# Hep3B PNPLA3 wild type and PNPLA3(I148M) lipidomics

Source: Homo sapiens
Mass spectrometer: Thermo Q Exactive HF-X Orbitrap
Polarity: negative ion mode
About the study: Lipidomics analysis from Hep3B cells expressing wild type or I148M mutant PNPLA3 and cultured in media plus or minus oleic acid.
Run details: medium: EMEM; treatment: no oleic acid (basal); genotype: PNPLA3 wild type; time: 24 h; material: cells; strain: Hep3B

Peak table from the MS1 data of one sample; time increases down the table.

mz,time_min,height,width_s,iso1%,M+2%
582.531,19.93,4.3e4,32,-,-
701.497,19.93,4.1e4,9,-,-
1457.029,19.94,9.6e4,13,52,-
249.036,19.94,8.7e4,4,-,-
513.452,19.97,9.3e4,74,-,-
442.894,19.97,8.3e4,9,-,-
1407.006,19.97,5.7e4,10,-,-
471.404,19.97,5.2e4,9,-,-
555.499,19.98,3.2e5,94,-,-
504.937,19.98,2.3e5,34,-,-
1430.010,19.98,2.2e5,12,74,34
274.977,19.98,2.0e5,37,-,-
521.913,19.98,1.6e5,28,-,-
249.029,19.98,1.3e5,8,-,-
296.893,19.98,8.6e4,35,-,-
1377.979,19.98,6.6e4,14,-,-
640.596,19.98,6.4e4,39,-,-
248.980,19.98,6.2e4,10,-,-
578.869,19.98,6.0e4,21,-,-
624.868,19.98,5.3e4,33,-,-
273.981,19.98,5.3e4,40,-,-
593.588,20.00,1.8e5,114,-,-
611.562,20.00,1.6e5,94,-,-
621.619,20.00,1.5e5,118,-,-
656.885,20.00,1.2e5,29,-,-
695.655,20.00,5.5e4,40,54,-
280.898,20.00,5.5e4,36,-,-
604.872,20.00,5.4e4,35,-,-
723.686,20.00,4.0e4,72,-,-
850.787,20.01,5.8e4,5,-,-
584.533,20.03,1.1e5,29,-,-
597.546,20.03,4.9e4,32,-,-
794.633,20.06,7.0e4,11,-,-
797.603,20.09,2.1e5,10,53,-
859.588,20.09,1.5e5,10,63,23
839.619,20.09,4.5e4,8,69,-
813.598,20.10,3.3e5,12,57,19
793.629,20.12,1.3e5,10,-,-
843.593,20.12,6.4e4,10,61,-
248.980,20.13,5.6e4,5,-,-
727.600,20.13,4.2e4,45,-,-
295.951,20.13,3.9e4,24,-,-
667.624,20.15,8.2e4,48,-,-
588.898,20.16,1.3e5,35,-,-
538.960,20.16,8.3e4,35,-,-
436.949,20.16,7.3e4,34,-,-
606.947,20.16,5.4e4,4,-,-
748.619,20.16,5.2e4,24,-,-
410.952,20.16,5.0e4,33,-,-
306.919,20.18,1.5e5,6,-,-
400.909,20.18,1.4e5,5,-,-
308.916,20.18,6.0e4,5,-,-
464.955,20.18,5.5e4,3,-,-
248.714,20.18,4.5e4,5,-,-
368.889,20.18,4.4e4,5,-,-
248.887,20.19,2.0e5,7,-,-
249.036,20.19,1.1e5,6,-,-
248.980,20.19,1.0e5,4,-,-
645.150,20.19,5.1e4,26,-,-
260.916,20.19,4.8e4,8,-,-
372.902,20.19,4.4e4,11,-,-
280.967,20.19,4.1e4,36,-,-
248.936,20.21,6.7e4,17,-,-
239.092,20.22,7.7e4,24,-,-
901.751,20.24,3.1e5,7,64,20
404.929,20.24,1.1e5,14,-,-
285.909,20.24,6.1e4,13,-,-
856.763,20.24,5.8e4,4,-,-
239.903,20.24,4.2e4,17,-,-
226.966,20.25,2.6e5,13,16,18
225.007,20.25,9.6e4,8,-,-
215.005,20.25,6.2e4,6,-,-
336.942,20.27,1.2e5,10,-,-
211.097,20.27,5.9e4,166,-,-
429.151,20.27,5.5e4,10,-,-
223.028,20.27,4.8e4,24,-,-
239.059,20.27,3.9e4,11,-,-
362.941,20.28,1.5e5,13,-,-
927.765,20.28,1.0e5,5,76,22
823.703,20.28,6.8e4,4,50,-
249.031,20.30,2.0e5,12,-,-
359.071,20.30,6.9e4,25,-,-
288.936,20.30,5.7e4,19,-,-
267.010,20.31,1.5e5,34,-,-
210.969,20.31,4.5e4,27,-,-
277.145,20.31,4.3e4,10,-,-
204.970,20.33,1.9e5,17,-,-
227.982,20.33,7.8e4,19,-,-
330.994,20.33,6.0e4,5,-,-
371.901,20.33,5.7e4,27,-,-
396.891,20.33,5.6e4,9,-,-
440.889,20.33,4.9e4,10,-,-
312.172,20.33,4.8e4,28,-,-
378.918,20.34,3.3e5,18,-,-
238.932,20.34,1.7e5,23,-,-
348.954,20.34,1.2e5,20,-,-
214.360,20.34,1.0e5,14,-,-
317.951,20.34,8.3e4,22,-,-
636.638,20.34,6.0e4,79,-,-
300.902,20.34,5.7e4,5,-,-
